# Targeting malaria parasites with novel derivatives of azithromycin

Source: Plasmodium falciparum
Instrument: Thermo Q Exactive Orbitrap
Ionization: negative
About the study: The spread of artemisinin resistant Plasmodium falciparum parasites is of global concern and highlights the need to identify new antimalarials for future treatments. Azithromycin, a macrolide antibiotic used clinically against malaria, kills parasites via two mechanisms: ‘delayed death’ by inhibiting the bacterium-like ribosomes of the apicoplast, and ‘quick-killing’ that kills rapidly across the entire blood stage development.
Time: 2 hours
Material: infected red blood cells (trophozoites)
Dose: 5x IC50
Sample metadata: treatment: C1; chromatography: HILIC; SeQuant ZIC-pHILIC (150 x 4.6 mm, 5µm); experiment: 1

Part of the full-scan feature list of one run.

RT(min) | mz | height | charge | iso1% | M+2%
15.87 | 322.045 | 1.2e5 | - | - | -
15.87 | 170.997 | 8.6e4 | - | - | -
15.87 | 692.776 | 7.1e4 | - | - | -
15.87 | 762.743 | 6.6e4 | - | - | -
15.87 | 635.801 | 6.0e4 | - | - | -
15.87 | 765.829 | 6.0e4 | - | - | -
15.87 | 335.966 | 5.9e4 | - | - | -
15.87 | 433.942 | 5.7e4 | - | - | -
15.87 | 643.788 | 5.7e4 | - | - | -
15.87 | 630.818 | 4.3e4 | - | - | -
15.87 | 314.958 | 4.3e4 | - | - | -
15.87 | 273.157 | 4.2e4 | - | - | -
15.87 | 352.890 | 3.8e4 | - | - | -
15.89 | 744.768 | 1.6e5 | - | - | -
15.89 | 956.695 | 9.6e4 | - | - | -
15.89 | 95.986 | 9.2e4 | - | - | -
15.89 | 842.744 | 8.5e4 | - | - | -
15.89 | 733.780 | 6.3e4 | - | - | -
15.89 | 986.705 | 6.0e4 | - | - | -
15.89 | 664.767 | 5.6e4 | - | - | -
15.89 | 550.779 | 4.5e4 | - | - | -
15.90 | 136.962 | 1.4e5 | - | - | -
15.90 | 284.267 | 8.9e4 | - | - | -
15.90 | 139.976 | 8.2e4 | - | - | -
15.90 | 763.787 | 7.8e4 | - | - | -
15.90 | 227.202 | 4.7e4 | - | - | -
15.92 | 180.952 | 1.5e5 | - | - | -
15.92 | 869.755 | 1.3e5 | - | - | -
15.92 | 581.162 | 1.0e5 | - | - | -
15.92 | 714.801 | 9.6e4 | - | - | -
15.92 | 514.824 | 8.0e4 | - | - | -
15.94 | 790.754 | 1.0e5 | - | - | -
15.95 | 771.776 | 1.8e5 | - | - | -
15.95 | 948.749 | 1.6e5 | - | - | -
15.95 | 550.309 | 1.1e5 | - | - | -
15.95 | 432.856 | 9.9e4 | - | - | -
15.97 | 96.957 | 2.9e5 | - | - | -
15.97 | 118.952 | 1.8e5 | - | - | -
15.97 | 531.919 | 1.3e5 | - | - | -
15.97 | 1114.692 | 1.2e5 | - | - | -
